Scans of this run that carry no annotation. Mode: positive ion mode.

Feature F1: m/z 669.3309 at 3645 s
strong (>30%): 283.2607 295.2462 311.3019 650.6484 651.6213 652.3144
medium (5-30%): 284.2206 312.3078 313.3065 339.3018 340.0185 387.2613 538.5899 613.5726

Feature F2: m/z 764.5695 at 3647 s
strong (>30%): 184.0727
medium (5-30%): 185.0763 186.0771 295.3180
weak (<5%): 102.1270 294.3148 365.3404

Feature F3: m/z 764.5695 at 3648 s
strong (>30%): 184.0289 579.6058
medium (5-30%): 185.0599 294.3288 295.3038 365.3447 578.9346 623.7122 721.6191
weak (<5%): 186.0436 508.5215 639.7455

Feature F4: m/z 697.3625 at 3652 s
strong (>30%): 323.3402 680.2596
medium (5-30%): 340.1130
weak (<5%): 678.5262 679.1413

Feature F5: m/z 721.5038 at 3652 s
strong (>30%): 184.0728 371.0456
medium (5-30%): 185.0762 186.0769 372.0482

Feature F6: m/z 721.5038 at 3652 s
strong (>30%): 184.0482 371.0503 372.0983 663.5170
medium (5-30%): 185.0891 373.0302 621.4789 664.8471 677.5175 687.7517 705.0153 705.7455
weak (<5%): 423.4490 575.6497

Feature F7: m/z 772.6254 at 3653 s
strong (>30%): 184.0501 631.5869
medium (5-30%): 712.5790 713.5992

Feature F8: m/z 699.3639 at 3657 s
strong (>30%): 324.3433 681.9009 682.5430
medium (5-30%): 306.3513 340.1533 341.1806 342.0852 426.4337 453.5533 454.5099 475.3265 552.6035 568.7467 680.9341

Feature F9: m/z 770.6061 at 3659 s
strong (>30%): 184.0729 565.5537 711.5273 770.6014
medium (5-30%): 146.9814 587.5358 629.5443
weak (<5%): 392.3228

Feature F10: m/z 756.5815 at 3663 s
strong (>30%): 392.3578 393.3375 394.3036 615.6080
medium (5-30%): 363.3172 364.3254 365.2869 367.3308 390.3129 738.6726
weak (<5%): 418.3326

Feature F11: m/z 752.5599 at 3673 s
strong (>30%): 392.2911 709.5536
medium (5-30%): 184.0370 185.0634 186.0418 361.2796 364.2906 389.2914 611.5890 629.6293 734.6110
weak (<5%): 386.2854 390.3566 589.6386

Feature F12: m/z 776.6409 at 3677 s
strong (>30%): 184.0708 652.7012
medium (5-30%): 185.0634 186.0623 733.6407

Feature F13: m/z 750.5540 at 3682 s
strong (>30%): 184.1063
medium (5-30%): 185.0697 186.0978 626.6620
weak (<5%): 364.3748 390.3923

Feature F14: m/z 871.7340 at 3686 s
strong (>30%): 686.7025 812.6824 813.6768
medium (5-30%): 685.7243 688.7098 689.7354 773.6530 853.8884
weak (<5%): 811.7740

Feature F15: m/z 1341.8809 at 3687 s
strong (>30%): 748.8560 774.7486 1323.9387
medium (5-30%): 633.8676 634.7101 651.7814 720.7638 746.6146 958.9460 972.1946 978.3790 1119.9637 1120.9758 1185.7455

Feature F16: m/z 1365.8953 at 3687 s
strong (>30%): 814.7690 1348.9122 1365.9128
medium (5-30%): 635.4681 798.7820 800.9061 801.8136 813.7430 872.5938 954.7904 983.8446 1000.4696 1295.6481 1330.0876

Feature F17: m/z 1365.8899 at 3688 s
strong (>30%): 658.8716 800.2054 800.8640 813.9941 814.8909 999.9081 1144.8973
medium (5-30%): 774.8711 820.8269 895.0778 1161.9219 1300.9266 1334.2197 1348.1515

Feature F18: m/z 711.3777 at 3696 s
strong (>30%): 337.3403 694.2388
medium (5-30%): 319.3267 339.9696 565.6517 587.6507 692.7490
weak (<5%): 655.5928

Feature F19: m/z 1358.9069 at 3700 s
strong (>30%): 774.9968 775.9194 790.9399 836.8040 994.7738 1135.9882 1175.0100
medium (5-30%): 424.8540 614.8698 749.8328 789.7839 791.8796 806.4384 1341.0603

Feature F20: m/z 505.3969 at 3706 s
strong (>30%): 487.5521
medium (5-30%): 109.1329 123.1429 125.1386 137.0720 151.1465 179.1774 193.2033 447.4792 486.5611
weak (<5%): 249.2626 323.3195 463.6642 497.0375

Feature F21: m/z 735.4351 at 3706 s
strong (>30%): 184.0728
medium (5-30%): 95.0850 185.0763 322.0131
weak (<5%): 97.1006 109.1007 123.1164

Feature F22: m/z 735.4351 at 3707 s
strong (>30%): 184.0490 361.3867 379.3750 718.3381
medium (5-30%): 321.9949 593.6547 594.7160
weak (<5%): 716.8804

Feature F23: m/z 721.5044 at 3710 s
strong (>30%): 184.0313
medium (5-30%): 185.0155 580.5766 703.7792 704.6769
weak (<5%): 566.6448 675.7939 676.7884

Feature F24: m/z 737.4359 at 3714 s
strong (>30%): 379.3260 380.4008 381.4243 720.3245
medium (5-30%): 322.0807 323.0969 324.0712 361.3447 362.4266 591.6719 613.6724
weak (<5%): 612.7515 719.0828

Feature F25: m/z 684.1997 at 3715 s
strong (>30%): 221.0838 341.0167 355.0691 359.0275 429.0873
medium (5-30%): 147.0653 149.0444 207.0318 225.0424 239.0944 281.0503 285.0089 299.0610 400.9837

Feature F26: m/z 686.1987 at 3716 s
strong (>30%): 149.0444 221.0839 225.0427 341.0166 342.0174 343.0144 355.0688 356.0693 357.0667 359.0273 360.0280 361.0249 431.0860
medium (5-30%): 429.0869

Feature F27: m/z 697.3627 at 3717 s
strong (>30%): 323.3139 340.1020 680.2330
medium (5-30%): 305.3187 566.6473 641.6326 678.9130
weak (<5%): 639.7403

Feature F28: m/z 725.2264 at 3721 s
strong (>30%): 361.3107 364.3059 365.2958 669.5701 707.6757 708.5813
medium (5-30%): 351.3632 362.2794 577.5981 578.6321 608.7861 666.7115 668.6559 706.7862

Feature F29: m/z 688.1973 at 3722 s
strong (>30%): 149.0445 151.0410 221.0839 223.0802 225.0429 227.0390 287.0062 341.0164 342.0174 343.0145 344.0143 345.0132 361.0251 363.0227

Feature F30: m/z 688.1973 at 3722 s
strong (>30%): 431.0847 432.1039 433.0645 671.6166
medium (5-30%): 255.2216 283.2312 311.3041 343.0339 357.0970 358.1031 359.0703 429.0888 430.0936 670.7977

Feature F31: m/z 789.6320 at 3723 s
strong (>30%): 184.0619
medium (5-30%): 185.0496 604.6059 771.7352
weak (<5%): 186.1181 348.3786

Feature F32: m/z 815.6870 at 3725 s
strong (>30%): 184.0395
medium (5-30%): 185.0448 186.0797 630.6293 797.7861

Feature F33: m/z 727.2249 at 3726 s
strong (>30%): 365.3460 388.3193 419.1818 475.4318 670.6340 709.0542 709.8768
medium (5-30%): 281.3256 282.2267 364.3832 482.1819 586.6805 596.7767 671.5981

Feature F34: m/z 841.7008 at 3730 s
strong (>30%): 184.0822 656.6978 823.8438
medium (5-30%): 185.1825 186.1343 655.8427 782.7719

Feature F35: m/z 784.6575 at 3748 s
strong (>30%): 643.6768
medium (5-30%): 184.1068 364.2916 365.3036 366.3167 391.3598 392.3314 393.3694 394.3446 420.3994 421.4090 483.4075 749.7048 766.7288

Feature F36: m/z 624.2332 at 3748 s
strong (>30%): 149.0445 221.0838 225.0424 239.0943 295.1021
medium (5-30%): 147.0652 207.0319 281.0503 299.0609 355.0693 369.1209
weak (<5%): 167.0548 209.0112 313.1126

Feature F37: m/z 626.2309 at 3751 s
strong (>30%): 149.0445 221.0838 223.0804 225.0424
medium (5-30%): 147.0651 207.0318 222.0843 227.0387 239.0944 281.0503 283.0476 295.1021 297.0996 299.0609

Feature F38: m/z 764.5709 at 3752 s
strong (>30%): 184.0671 467.3958 491.3782 575.5226
medium (5-30%): 185.0537 255.2653 256.2185 465.4434 579.5731 729.6182 747.7581
weak (<5%): 294.3573 493.5121 746.7391

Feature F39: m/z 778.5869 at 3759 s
strong (>30%): 102.1272 184.0728
medium (5-30%): 146.9814 185.0764 186.0771 365.3403 387.2880 389.3030 653.6006 654.6121
weak (<5%): 294.3152 392.2908 735.5308

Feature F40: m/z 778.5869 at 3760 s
strong (>30%): 387.2569 390.3293 392.2791 637.6781 654.6424 743.4966 760.6167
medium (5-30%): 365.3785 389.3072 418.2955 593.5597 653.6445 735.6136 761.6674

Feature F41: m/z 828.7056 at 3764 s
strong (>30%): 184.0166
medium (5-30%): 185.0252 687.6575 810.7070

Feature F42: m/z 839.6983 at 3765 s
strong (>30%): 183.9975 654.6505
medium (5-30%): 469.5612 698.6863 780.6859 821.8058
weak (<5%): 653.7062 779.7885

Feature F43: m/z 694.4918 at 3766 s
strong (>30%): 634.7928 659.7142 676.7577 677.6689
medium (5-30%): 309.1674 311.2839 323.4007 607.7474 619.4981 620.7993 631.7407 636.9266 638.6439 675.8448

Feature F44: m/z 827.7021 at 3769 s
strong (>30%): 184.0729
medium (5-30%): 686.7079 809.8312
weak (<5%): 185.0575

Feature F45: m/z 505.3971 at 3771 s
strong (>30%): 487.5176
medium (5-30%): 109.0704 123.1079 125.0905 137.1749 151.1539 193.2312 207.1498 235.2290 378.3908 379.4261 469.4056 486.5638 488.3234

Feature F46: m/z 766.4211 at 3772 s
strong (>30%): 184.0728 294.3143 295.3177
medium (5-30%): 236.2369 264.2674 296.3221
weak (<5%): 164.0071 340.3184 625.5192 641.6043 668.4668 684.5298

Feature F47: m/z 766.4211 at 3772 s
strong (>30%): 294.3301 295.2891 581.5795 625.6084 723.6205
medium (5-30%): 184.1266 296.2912 586.7120 641.7233 668.6034 710.7592 731.6709 748.8029 749.6364

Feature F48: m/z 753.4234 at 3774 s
strong (>30%): 364.2922 392.2681 393.2673 612.6563 696.5928 735.6265 736.6219
medium (5-30%): 309.3374 361.2964 365.3456 389.4058 390.2878 697.6310 734.6387

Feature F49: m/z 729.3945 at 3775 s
strong (>30%): 711.9439 712.6517
medium (5-30%): 309.3632 333.3384 334.3721 341.2442 342.1342 343.0491 695.0286 711.0713
weak (<5%): 355.3775 364.2962 606.7018 700.7791

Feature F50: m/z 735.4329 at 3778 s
strong (>30%): 184.1027 322.0278 361.4049 379.4015 718.3906
medium (5-30%): 185.0262 716.4017
weak (<5%): 717.1906

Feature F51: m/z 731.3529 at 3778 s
strong (>30%): 731.3528
medium (5-30%): 111.9818 142.0050 145.9830 153.1920 169.1445 184.0732 186.9886 188.0319 401.9499

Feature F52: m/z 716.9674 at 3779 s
strong (>30%): 661.4812 698.7314 699.7852
medium (5-30%): 184.1280 575.7471 576.5540 627.4354 628.4174 656.7103 657.8550 658.7936 671.6356 680.8154 681.6750

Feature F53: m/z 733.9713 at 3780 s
strong (>30%): 184.0552
medium (5-30%): 592.5855 715.6832
weak (<5%): 185.1384 675.7850

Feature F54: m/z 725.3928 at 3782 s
strong (>30%): 351.3987 708.3629
medium (5-30%): 333.3943 340.0545 707.2104

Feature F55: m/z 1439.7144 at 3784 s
strong (>30%): 827.8511 866.3623 1422.3763
medium (5-30%): 596.7203 612.6990 680.7214 810.8524 814.9457 827.0459 1093.3854 1365.3094 1396.6432 1430.2422 1431.3005

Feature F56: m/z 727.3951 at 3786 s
strong (>30%): 351.4016 353.3764 710.3199
medium (5-30%): 333.3423 334.4166 340.0715 342.1501 352.4344 708.7086
weak (<5%): 341.1053

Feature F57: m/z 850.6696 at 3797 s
strong (>30%): 184.0440 709.7039
medium (5-30%): 791.7022
weak (<5%): 790.7355

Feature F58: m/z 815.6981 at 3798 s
strong (>30%): 184.0066 630.6088
medium (5-30%): 185.0472 674.6620 797.8442
weak (<5%): 186.1001

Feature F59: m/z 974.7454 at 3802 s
strong (>30%): 632.7903 956.8632
medium (5-30%): 309.2717 650.7827
weak (<5%): 614.7257 794.9599

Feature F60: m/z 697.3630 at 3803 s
strong (>30%): 311.2932
medium (5-30%): 95.0849 312.2970 641.5042
weak (<5%): 109.1008 340.0028

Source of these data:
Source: Homo sapiens
Mass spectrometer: LTQ Orbitrap Velos
Sample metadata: treatment: icMERS-CoV infection; method: lipidomics, positive mode, HSS T3 column, LTQ Orbitrap Velos; material: primary human microvascular endothelial cells; extract: MPLEx chloroform phase (lipids); time: 0 h
Data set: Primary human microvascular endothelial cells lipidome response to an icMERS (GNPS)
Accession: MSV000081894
